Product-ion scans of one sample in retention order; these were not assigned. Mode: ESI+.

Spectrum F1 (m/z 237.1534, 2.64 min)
{115.0833, 10}, {123.0812, 10}, {156.0438, 15}, {163.0787, 11}, {183.0329, 11}, {187.0832, 11}, {191.1106, 10}, {224.7718, 9}, {227.1562, 9}, {237.1563, 100}

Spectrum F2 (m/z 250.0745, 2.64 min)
{124.9912, 40}, {182.9926, 39}, {187.0730, 29}, {191.1046, 34}, {193.0618, 45}, {194.0507, 27}, {213.1085, 46}, {219.0161, 50}, {227.0722, 27}, {250.0775, 100}

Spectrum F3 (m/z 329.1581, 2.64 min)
{107.0486, 55}, {111.0805, 33}, {149.0973, 100}, {195.1138, 67}, {204.0771, 34}, {233.0765, 41}, {257.1150, 56}, {295.0621, 33}, {311.1135, 42}, {320.1033, 40}

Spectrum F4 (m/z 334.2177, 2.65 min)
{119.0823, 19}, {163.0319, 14}, {181.0512, 19}, {215.1258, 100}, {216.1281, 23}, {217.1423, 15}, {226.0806, 14}, {247.0784, 16}, {316.1643, 16}, {334.2219, 79}

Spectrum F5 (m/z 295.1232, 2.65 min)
{127.1124, 41}, {133.0525, 100}, {145.0494, 45}, {159.0566, 44}, {195.0665, 42}, {212.1099, 42}, {253.0929, 41}, {263.0971, 42}, {277.1366, 54}, {295.1205, 85}

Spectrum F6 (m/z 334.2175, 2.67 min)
{160.0925, 13}, {215.1275, 100}, {216.1299, 17}, {247.0849, 13}, {250.0787, 12}, {287.0744, 18}, {305.0854, 12}, {312.1361, 13}, {316.2195, 14}, {322.1021, 12}

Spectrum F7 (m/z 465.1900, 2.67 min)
{93.0642, 11}, {215.1410, 15}, {237.1538, 12}, {265.1408, 18}, {267.1593, 18}, {348.6527, 10}, {349.1872, 12}, {407.1880, 16}, {408.1940, 18}, {465.1935, 100}

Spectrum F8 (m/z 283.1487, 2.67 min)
{95.0931, 18}, {150.0562, 19}, {155.1088, 19}, {165.0867, 18}, {260.1024, 19}, {264.0958, 15}, {265.1491, 18}, {278.1201, 15}, {281.1337, 16}, {283.1517, 100}

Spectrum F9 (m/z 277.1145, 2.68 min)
{106.0876, 35}, {120.0786, 92}, {166.0858, 61}, {186.0863, 43}, {223.1250, 20}, {231.1147, 39}, {245.0899, 21}, {251.1560, 20}, {258.1831, 35}, {277.1160, 100}

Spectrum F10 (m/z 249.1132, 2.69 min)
{157.0857, 27}, {167.1025, 12}, {185.1183, 16}, {187.0699, 10}, {191.0999, 13}, {213.1128, 33}, {227.0983, 12}, {231.1216, 42}, {232.1226, 11}, {249.1155, 100}

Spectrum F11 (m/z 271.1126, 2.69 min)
{111.0752, 6}, {123.0814, 7}, {127.0363, 8}, {165.0869, 8}, {205.0168, 7}, {232.8886, 10}, {250.1196, 9}, {252.1133, 8}, {268.0501, 6}, {271.1162, 100}

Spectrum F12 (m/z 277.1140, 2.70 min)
{120.0802, 52}, {125.0945, 34}, {131.0538, 31}, {144.0423, 35}, {166.0876, 55}, {198.0749, 33}, {199.0901, 41}, {246.0600, 31}, {257.0682, 35}, {277.1167, 100}

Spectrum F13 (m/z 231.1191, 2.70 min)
{105.0347, 36}, {111.0790, 59}, {112.0822, 36}, {157.0837, 80}, {175.0980, 41}, {178.0513, 35}, {187.1207, 38}, {213.0399, 37}, {213.1111, 100}, {223.0903, 98}

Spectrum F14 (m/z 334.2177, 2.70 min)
{85.0666, 16}, {114.0546, 13}, {173.1265, 18}, {213.0519, 18}, {215.1277, 100}, {273.0719, 13}, {277.1089, 19}, {305.0975, 23}, {315.1818, 19}, {325.1420, 13}

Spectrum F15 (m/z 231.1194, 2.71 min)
{97.1067, 25}, {111.0782, 48}, {120.0314, 24}, {137.0936, 23}, {157.0849, 36}, {199.1435, 23}, {207.1024, 23}, {213.0386, 36}, {213.1081, 93}, {231.1226, 100}

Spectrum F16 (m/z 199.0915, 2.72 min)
{91.0118, 21}, {117.0562, 15}, {137.1519, 18}, {145.0593, 17}, {154.0566, 17}, {161.0521, 19}, {163.1100, 17}, {168.0485, 19}, {178.0658, 22}, {199.0938, 100}

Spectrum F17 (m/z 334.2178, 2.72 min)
{95.0835, 16}, {167.0755, 20}, {175.0929, 16}, {194.1728, 14}, {201.1232, 21}, {204.0804, 15}, {215.1270, 100}, {219.0650, 14}, {249.1152, 16}, {270.7877, 15}

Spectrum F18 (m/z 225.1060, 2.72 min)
{99.0421, 41}, {123.0772, 21}, {125.0980, 18}, {143.1170, 16}, {151.1074, 17}, {207.1026, 17}, {207.1396, 18}, {209.1520, 55}, {221.0342, 16}, {225.1088, 100}

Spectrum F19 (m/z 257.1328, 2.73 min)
{86.0921, 5}, {95.0834, 6}, {175.0550, 6}, {195.0315, 5}, {197.0768, 13}, {207.0621, 5}, {221.1191, 5}, {227.0964, 5}, {235.0864, 6}, {257.1360, 100}

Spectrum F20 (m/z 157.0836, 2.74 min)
{83.0844, 37}, {83.1028, 12}, {84.0890, 24}, {98.0720, 12}, {107.0081, 12}, {110.0726, 13}, {111.0793, 100}, {131.0010, 14}, {147.0554, 13}, {157.0823, 86}

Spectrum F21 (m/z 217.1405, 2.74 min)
{97.0996, 31}, {125.0343, 21}, {125.0937, 33}, {131.0583, 20}, {159.0793, 28}, {159.1144, 23}, {196.0860, 38}, {204.0827, 37}, {205.0916, 40}, {217.1431, 100}

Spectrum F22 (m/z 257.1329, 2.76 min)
{89.0608, 31}, {133.1030, 25}, {165.1275, 24}, {183.0760, 22}, {197.0771, 40}, {203.1457, 22}, {229.1282, 23}, {237.0740, 22}, {238.0947, 29}, {257.1367, 100}

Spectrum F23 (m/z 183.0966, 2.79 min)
{95.0484, 26}, {99.0460, 12}, {123.0432, 27}, {141.0812, 11}, {142.0657, 14}, {155.0689, 15}, {156.0687, 20}, {160.0798, 12}, {169.0300, 12}, {183.0982, 100}

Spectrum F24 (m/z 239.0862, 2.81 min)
{85.1014, 11}, {123.1165, 12}, {151.0533, 11}, {163.0694, 17}, {175.0338, 12}, {186.0937, 11}, {199.0661, 15}, {214.1350, 12}, {214.8667, 12}, {239.0875, 100}

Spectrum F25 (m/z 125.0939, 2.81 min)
{81.0186, 19}, {81.0706, 22}, {83.0502, 20}, {83.0828, 15}, {84.9582, 37}, {97.0999, 20}, {106.0015, 17}, {107.0883, 20}, {114.0183, 21}, {125.0939, 100}

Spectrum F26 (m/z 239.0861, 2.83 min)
{95.0814, 18}, {99.0447, 24}, {120.0792, 30}, {131.0855, 16}, {137.1376, 18}, {151.1111, 16}, {205.1219, 16}, {220.1045, 21}, {221.1581, 16}, {239.0886, 100}

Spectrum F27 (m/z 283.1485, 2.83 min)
{108.0585, 17}, {123.0393, 55}, {167.0660, 21}, {179.0829, 17}, {182.0837, 22}, {188.0946, 17}, {225.1081, 45}, {227.1802, 17}, {261.0898, 17}, {283.1519, 100}

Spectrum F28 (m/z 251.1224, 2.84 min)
{147.1158, 14}, {156.9776, 16}, {161.0760, 16}, {168.0482, 14}, {175.1286, 14}, {181.0914, 15}, {197.1261, 14}, {220.0968, 15}, {226.0417, 16}, {251.1229, 100}

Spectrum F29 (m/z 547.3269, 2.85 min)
{89.0579, 34}, {133.0855, 84}, {177.1129, 38}, {265.1670, 27}, {309.1892, 26}, {351.1700, 22}, {526.5034, 20}, {545.1885, 35}, {545.7839, 28}, {547.3299, 100}

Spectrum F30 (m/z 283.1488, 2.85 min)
{85.1017, 26}, {123.0411, 33}, {144.0777, 27}, {151.0329, 28}, {247.1317, 31}, {265.1427, 32}, {267.1715, 34}, {273.1340, 29}, {281.1364, 32}, {283.1497, 100}

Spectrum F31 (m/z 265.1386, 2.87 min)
{93.0681, 13}, {99.0857, 13}, {183.1113, 15}, {187.0426, 13}, {189.1279, 21}, {207.0650, 13}, {216.0793, 21}, {245.0775, 13}, {249.1115, 61}, {265.1408, 100}

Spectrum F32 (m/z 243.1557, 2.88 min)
{125.0952, 100}, {127.0049, 33}, {143.1047, 45}, {179.1098, 45}, {183.1005, 72}, {207.1026, 35}, {218.0603, 34}, {219.0913, 54}, {225.1523, 44}, {243.1587, 70}

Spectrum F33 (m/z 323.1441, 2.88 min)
{95.0893, 16}, {127.0408, 15}, {158.9886, 15}, {163.0042, 15}, {181.0503, 19}, {249.1126, 20}, {290.0903, 21}, {305.1383, 20}, {321.1619, 20}, {323.1441, 100}

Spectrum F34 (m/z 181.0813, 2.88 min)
{93.0316, 73}, {95.0854, 62}, {96.0933, 64}, {108.0296, 81}, {148.0468, 76}, {159.9642, 90}, {160.0447, 71}, {160.0749, 69}, {171.0779, 63}, {181.0814, 100}

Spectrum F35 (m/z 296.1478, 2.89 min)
{131.0515, 43}, {223.0609, 45}, {224.0982, 44}, {230.1418, 47}, {232.0540, 43}, {237.0872, 84}, {237.1140, 66}, {272.0630, 47}, {279.1349, 100}, {296.1520, 67}

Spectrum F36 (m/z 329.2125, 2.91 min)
{137.0602, 65}, {151.0734, 100}, {155.1068, 69}, {166.0847, 71}, {207.1383, 67}, {209.1103, 67}, {222.0679, 53}, {229.0674, 51}, {287.1355, 88}, {311.1212, 63}

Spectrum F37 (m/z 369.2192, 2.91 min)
{137.0981, 32}, {181.0488, 24}, {218.1293, 20}, {236.1376, 44}, {334.6559, 22}, {340.1651, 20}, {351.2141, 21}, {367.1864, 52}, {367.2036, 22}, {369.2227, 100}

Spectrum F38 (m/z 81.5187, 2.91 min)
{79.0147, 100}, {79.5155, 50}

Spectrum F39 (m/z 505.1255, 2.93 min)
{85.0280, 23}, {191.1396, 38}, {209.1548, 100}, {246.1503, 24}, {265.1385, 30}, {267.1562, 35}, {315.1581, 29}, {371.2082, 42}, {435.6797, 25}, {502.6085, 25}

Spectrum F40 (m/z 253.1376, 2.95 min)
{98.0305, 6}, {99.1194, 7}, {99.9863, 7}, {120.0836, 7}, {123.0437, 6}, {195.1167, 7}, {207.0936, 15}, {212.1622, 6}, {250.9478, 6}, {253.1410, 100}

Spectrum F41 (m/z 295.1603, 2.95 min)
{89.0590, 17}, {133.0814, 13}, {139.0474, 38}, {177.0699, 13}, {201.0083, 14}, {235.8193, 12}, {249.1256, 12}, {258.0789, 12}, {285.1372, 13}, {295.1613, 100}

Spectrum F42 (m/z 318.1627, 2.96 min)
{133.0864, 39}, {151.0411, 54}, {152.0644, 29}, {177.1140, 38}, {211.0880, 29}, {223.0892, 32}, {243.1525, 30}, {281.0819, 28}, {305.0946, 38}, {318.1649, 100}

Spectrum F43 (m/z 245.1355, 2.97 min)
{97.1000, 30}, {125.0957, 23}, {130.0620, 9}, {153.0869, 13}, {171.0992, 13}, {184.1142, 9}, {189.1148, 13}, {205.0827, 11}, {227.1269, 13}, {245.1386, 100}

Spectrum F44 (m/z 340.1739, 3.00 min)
{89.0567, 8}, {133.0864, 10}, {158.9964, 8}, {177.1083, 7}, {181.0473, 13}, {301.1651, 7}, {313.1566, 7}, {321.1739, 7}, {330.6882, 7}, {340.1762, 100}

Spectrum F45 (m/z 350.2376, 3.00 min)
{157.0924, 4}, {185.0801, 8}, {188.0783, 5}, {190.0898, 5}, {229.1395, 13}, {238.1724, 5}, {282.0771, 5}, {330.2359, 5}, {348.1448, 5}, {350.2425, 100}

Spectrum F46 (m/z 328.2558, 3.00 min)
{114.0913, 47}, {131.1166, 14}, {133.0826, 16}, {137.0578, 15}, {138.0616, 17}, {188.0997, 18}, {189.0929, 15}, {244.1995, 20}, {311.2390, 14}, {328.2596, 100}

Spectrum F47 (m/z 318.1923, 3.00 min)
{89.0596, 30}, {133.0854, 100}, {149.0558, 33}, {177.0063, 29}, {177.1087, 28}, {193.1036, 32}, {206.0809, 29}, {280.0891, 31}, {286.6954, 29}, {310.1035, 31}

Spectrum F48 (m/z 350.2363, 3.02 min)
{89.0553, 14}, {185.1152, 15}, {188.0991, 14}, {229.1414, 28}, {245.0403, 13}, {293.1402, 12}, {311.1246, 15}, {328.1492, 13}, {348.2362, 23}, {350.2413, 100}

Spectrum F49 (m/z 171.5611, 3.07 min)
{97.9911, 28}, {125.0939, 24}, {131.0008, 34}, {132.0032, 41}, {132.0421, 24}, {149.0533, 26}, {153.0945, 40}, {160.0564, 34}, {161.0533, 26}, {169.0615, 100}

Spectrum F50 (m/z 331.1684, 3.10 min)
{88.0476, 9}, {155.1031, 10}, {189.0895, 14}, {215.0914, 10}, {219.0210, 11}, {227.0503, 16}, {232.1023, 11}, {310.0875, 55}, {315.1414, 9}, {331.1729, 100}

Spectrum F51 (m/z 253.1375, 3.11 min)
{141.0931, 7}, {210.1234, 6}, {211.0911, 6}, {218.1202, 7}, {225.1511, 6}, {232.0175, 7}, {235.1356, 12}, {238.8149, 6}, {251.1055, 7}, {253.1406, 100}

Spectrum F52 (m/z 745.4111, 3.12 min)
{161.1191, 5}, {179.0645, 5}, {205.0794, 6}, {218.0967, 5}, {324.1126, 5}, {392.0995, 5}, {439.6685, 5}, {553.2582, 5}, {599.2089, 5}, {745.4197, 100}

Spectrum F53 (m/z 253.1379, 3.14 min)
{109.0601, 15}, {132.9952, 13}, {137.0958, 22}, {165.0688, 14}, {168.0793, 14}, {175.1445, 14}, {209.0515, 17}, {224.1398, 14}, {232.0751, 15}, {253.1396, 100}

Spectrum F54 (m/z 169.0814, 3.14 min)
{118.0141, 27}, {125.0580, 37}, {125.1010, 36}, {126.9712, 20}, {145.0423, 26}, {145.0615, 24}, {147.0289, 22}, {151.1039, 20}, {157.0375, 21}, {169.0829, 100}

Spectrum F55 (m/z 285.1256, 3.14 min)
{99.0421, 35}, {163.1108, 36}, {171.0935, 21}, {176.0834, 23}, {208.1030, 23}, {210.0743, 21}, {241.0394, 24}, {256.1132, 24}, {266.1340, 33}, {285.1298, 100}

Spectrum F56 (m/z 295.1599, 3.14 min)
{121.0407, 14}, {133.0618, 14}, {139.0478, 27}, {167.0719, 14}, {177.0664, 12}, {204.1199, 13}, {208.8185, 13}, {277.1161, 13}, {286.0824, 15}, {295.1628, 100}

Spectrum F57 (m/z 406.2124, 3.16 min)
{133.0836, 12}, {155.0987, 9}, {177.1121, 10}, {221.0754, 7}, {249.1508, 5}, {272.1511, 5}, {313.1566, 5}, {341.1784, 6}, {395.7256, 6}, {406.2179, 100}

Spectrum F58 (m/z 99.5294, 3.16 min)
{78.9981, 85}, {88.0084, 86}, {97.0236, 100}

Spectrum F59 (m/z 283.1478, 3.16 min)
{99.0401, 26}, {125.0565, 13}, {143.1112, 18}, {165.0878, 29}, {203.1136, 13}, {245.1023, 13}, {253.0520, 11}, {263.0882, 12}, {276.1355, 12}, {283.1515, 100}

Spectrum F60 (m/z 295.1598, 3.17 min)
{167.0668, 24}, {200.0994, 25}, {208.0800, 30}, {210.1118, 24}, {222.9882, 24}, {237.1109, 26}, {277.1794, 28}, {286.1767, 29}, {293.0624, 24}, {295.1612, 100}

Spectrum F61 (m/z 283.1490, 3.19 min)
{99.0436, 27}, {141.0907, 11}, {165.0879, 11}, {167.1156, 13}, {183.1022, 23}, {209.1217, 11}, {218.0878, 12}, {227.0470, 11}, {271.1150, 11}, {283.1510, 100}

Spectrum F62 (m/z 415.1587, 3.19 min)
{133.0869, 30}, {134.0946, 13}, {209.0460, 16}, {225.1069, 18}, {227.0583, 63}, {245.0704, 57}, {254.1439, 12}, {263.0784, 32}, {413.2024, 21}, {415.1647, 100}

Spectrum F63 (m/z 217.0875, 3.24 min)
{119.0911, 87}, {127.1147, 86}, {164.0424, 91}, {165.1454, 83}, {173.0960, 68}, {194.0394, 68}, {195.0890, 84}, {197.0814, 100}, {198.0410, 72}, {199.1294, 88}

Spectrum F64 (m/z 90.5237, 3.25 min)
{79.0178, 100}, {79.0547, 11}, {88.0047, 52}, {88.0250, 93}

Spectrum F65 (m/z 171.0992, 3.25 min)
{83.0825, 30}, {97.1008, 53}, {99.0480, 26}, {101.0227, 23}, {111.0793, 26}, {125.0963, 100}, {130.9626, 28}, {148.0685, 23}, {153.0913, 30}, {153.1252, 26}

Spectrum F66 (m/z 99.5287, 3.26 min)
{88.0271, 93}, {96.9831, 91}, {97.0262, 100}

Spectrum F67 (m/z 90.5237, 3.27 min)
{79.0166, 48}, {80.0132, 36}, {81.5174, 29}, {85.5187, 43}, {88.0221, 100}, {88.5151, 56}, {90.5243, 40}

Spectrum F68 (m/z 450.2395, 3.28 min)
{89.0590, 32}, {133.0850, 36}, {155.0986, 19}, {177.1115, 32}, {207.0916, 16}, {221.1409, 23}, {242.1231, 14}, {267.1531, 19}, {447.7272, 13}, {450.2427, 100}

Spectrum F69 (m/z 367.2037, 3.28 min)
{152.1208, 9}, {208.1373, 9}, {231.0634, 9}, {249.1463, 9}, {331.1665, 9}, {349.1901, 21}, {365.1350, 12}, {365.1569, 10}, {365.1960, 24}, {367.2081, 100}

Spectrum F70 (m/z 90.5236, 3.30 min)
{79.0157, 92}, {81.5210, 27}, {88.0218, 100}

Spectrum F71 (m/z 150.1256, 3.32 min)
{105.0313, 4}, {106.0385, 3}, {107.0492, 3}, {110.0100, 3}, {116.9377, 4}, {118.0552, 3}, {132.0009, 7}, {135.1002, 5}, {136.0723, 3}, {150.1265, 100}

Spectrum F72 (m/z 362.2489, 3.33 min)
{93.0681, 26}, {135.1129, 39}, {145.0581, 27}, {163.0735, 29}, {177.0956, 26}, {181.0490, 31}, {243.1615, 100}, {251.1979, 45}, {326.2368, 65}, {357.0567, 26}

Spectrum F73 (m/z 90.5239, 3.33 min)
{79.0156, 28}, {79.0335, 6}, {81.5175, 44}, {88.0228, 100}, {90.5206, 16}

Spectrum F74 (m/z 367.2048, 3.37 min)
{167.0726, 10}, {233.0747, 9}, {251.1246, 41}, {252.1297, 14}, {291.1553, 12}, {309.1711, 12}, {349.1896, 15}, {365.1409, 11}, {365.1919, 15}, {367.2089, 100}

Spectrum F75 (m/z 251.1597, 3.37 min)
{147.1109, 8}, {155.0534, 9}, {167.0717, 9}, {168.0740, 16}, {200.0908, 9}, {210.1347, 8}, {211.0994, 9}, {227.0932, 9}, {231.0482, 13}, {251.1624, 100}

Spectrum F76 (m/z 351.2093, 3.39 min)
{124.0768, 7}, {233.0743, 7}, {236.0882, 8}, {285.9206, 8}, {333.2024, 9}, {334.1933, 8}, {335.1144, 7}, {349.1865, 8}, {349.1939, 9}, {351.2132, 100}

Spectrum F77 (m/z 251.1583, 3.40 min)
{107.0821, 23}, {176.0754, 23}, {191.0330, 25}, {197.1121, 22}, {205.0507, 31}, {206.0665, 22}, {207.0992, 22}, {219.0859, 23}, {221.1018, 22}, {251.1600, 100}

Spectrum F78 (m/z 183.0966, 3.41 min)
{122.1138, 9}, {142.0432, 9}, {151.0516, 12}, {156.1399, 28}, {159.1294, 9}, {159.9706, 15}, {160.0573, 19}, {169.0592, 10}, {173.1091, 10}, {183.0988, 100}

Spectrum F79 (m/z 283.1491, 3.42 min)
{157.1048, 20}, {170.0330, 19}, {210.0829, 20}, {217.0779, 19}, {223.0833, 26}, {223.1348, 29}, {247.2475, 21}, {256.1195, 26}, {259.0197, 19}, {283.1487, 100}

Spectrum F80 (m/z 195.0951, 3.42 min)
{101.0607, 10}, {138.0669, 22}, {142.0403, 10}, {158.0942, 9}, {164.0679, 10}, {164.0985, 13}, {172.0763, 11}, {172.9861, 11}, {173.0724, 17}, {195.0957, 100}

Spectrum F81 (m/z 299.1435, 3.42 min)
{107.0842, 13}, {220.0822, 13}, {223.1249, 14}, {250.8784, 15}, {252.0683, 13}, {278.1101, 18}, {278.1466, 15}, {283.1468, 17}, {291.1540, 16}, {299.1465, 100}

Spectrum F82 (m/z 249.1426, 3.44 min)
{87.0792, 9}, {151.0574, 10}, {162.9863, 8}, {203.0777, 9}, {217.0662, 9}, {217.1513, 9}, {227.0424, 9}, {227.0724, 9}, {229.0892, 10}, {249.1461, 100}

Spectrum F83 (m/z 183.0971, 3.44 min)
{92.8877, 23}, {105.0693, 23}, {133.0342, 19}, {143.9542, 35}, {156.1391, 47}, {160.0564, 34}, {160.0774, 21}, {167.1022, 34}, {179.9817, 20}, {183.0978, 100}

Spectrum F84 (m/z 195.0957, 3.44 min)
{85.0665, 27}, {109.1079, 23}, {134.0485, 27}, {142.0640, 32}, {150.9767, 29}, {151.0329, 29}, {153.9453, 26}, {169.0664, 34}, {183.1031, 32}, {195.0936, 100}

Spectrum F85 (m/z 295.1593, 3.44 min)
{121.0370, 44}, {194.0257, 25}, {197.1542, 27}, {217.1249, 28}, {247.0661, 26}, {252.9760, 28}, {277.1517, 81}, {278.1583, 34}, {285.1574, 34}, {295.1597, 100}

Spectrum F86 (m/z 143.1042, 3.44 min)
{83.0829, 39}, {90.0176, 49}, {97.0955, 43}, {97.9655, 40}, {102.9684, 41}, {109.1038, 37}, {125.0933, 76}, {125.9856, 100}, {129.0971, 36}, {130.0486, 49}

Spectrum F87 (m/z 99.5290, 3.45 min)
{79.0160, 48}, {80.0168, 57}, {86.9492, 9}, {88.0047, 40}, {88.0196, 100}

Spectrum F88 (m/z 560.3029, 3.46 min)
{111.0163, 5}, {133.0836, 20}, {177.1103, 7}, {221.1337, 11}, {327.2010, 5}, {385.2523, 5}, {468.0686, 5}, {489.1408, 5}, {514.2859, 5}, {560.3081, 100}

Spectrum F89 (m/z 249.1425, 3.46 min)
{159.0164, 18}, {170.0459, 19}, {173.0279, 18}, {179.0829, 19}, {181.0941, 22}, {188.0509, 20}, {204.0629, 18}, {204.1113, 18}, {237.0249, 18}, {249.1450, 100}

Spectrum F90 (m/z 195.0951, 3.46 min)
{126.9711, 17}, {128.0228, 23}, {145.0183, 24}, {151.1062, 21}, {155.0658, 21}, {158.0516, 23}, {177.0875, 19}, {183.1461, 24}, {185.0770, 21}, {195.0934, 100}

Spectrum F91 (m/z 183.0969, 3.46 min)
{95.0861, 74}, {99.9672, 86}, {109.1044, 96}, {119.0802, 73}, {146.1060, 81}, {155.1099, 73}, {159.9678, 80}, {160.0672, 93}, {165.0891, 73}, {168.0817, 100}

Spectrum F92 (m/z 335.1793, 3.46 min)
{114.0906, 52}, {138.0612, 50}, {167.0682, 50}, {209.1579, 37}, {226.1315, 28}, {268.7050, 28}, {292.2416, 37}, {294.1022, 28}, {316.7520, 28}, {335.1793, 100}

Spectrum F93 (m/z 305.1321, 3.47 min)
{93.0834, 32}, {99.0777, 35}, {182.0891, 38}, {185.0688, 31}, {284.0895, 33}, {286.1226, 46}, {289.1198, 42}, {294.0920, 32}, {303.1625, 49}, {305.1322, 100}

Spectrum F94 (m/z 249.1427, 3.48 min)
{107.1006, 71}, {143.0429, 70}, {163.1107, 74}, {187.0587, 74}, {198.0885, 71}, {199.0954, 85}, {204.0530, 77}, {209.0254, 70}, {227.0782, 100}, {231.0452, 79}

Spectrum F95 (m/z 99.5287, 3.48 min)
{79.0151, 100}, {87.9990, 83}

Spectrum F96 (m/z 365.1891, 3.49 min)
{117.0524, 23}, {165.0962, 30}, {167.0674, 14}, {194.1262, 15}, {227.1219, 15}, {349.2032, 16}, {355.0810, 15}, {363.1677, 24}, {363.2129, 18}, {365.1914, 100}

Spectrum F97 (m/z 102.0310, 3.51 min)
{79.0164, 100}, {88.0213, 61}, {89.0439, 5}, {91.0230, 21}, {92.1277, 6}, {97.0292, 46}, {100.0339, 20}

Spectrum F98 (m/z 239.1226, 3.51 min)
{175.1092, 15}, {185.0500, 13}, {186.0600, 48}, {193.0863, 27}, {194.1171, 13}, {195.0805, 15}, {198.0663, 14}, {206.0638, 14}, {207.0506, 14}, {239.1250, 100}

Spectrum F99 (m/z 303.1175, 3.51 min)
{94.0392, 6}, {137.0592, 100}, {138.0635, 25}, {189.1169, 6}, {219.1001, 5}, {241.0836, 5}, {268.2323, 6}, {273.1120, 8}, {284.1567, 8}, {303.1169, 7}

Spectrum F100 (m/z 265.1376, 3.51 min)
{172.0555, 34}, {205.0622, 36}, {205.0822, 32}, {206.0266, 31}, {221.1168, 27}, {225.1062, 33}, {228.1082, 27}, {244.1280, 29}, {249.1477, 37}, {265.1415, 100}

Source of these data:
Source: Homo sapiens
MS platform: maXis
Study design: Molecular traces left on hands and phones were sampled from volunteers, repeated 4 months after a first collection. The study asks how stable personal skin and lifestyle chemistry is on hands and phones over time.
This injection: extract: ethanol-water (1:1); material: hand skin swab; method: maXis Impact, ESI positive; time: 4 months after first collection (Time2)
Title: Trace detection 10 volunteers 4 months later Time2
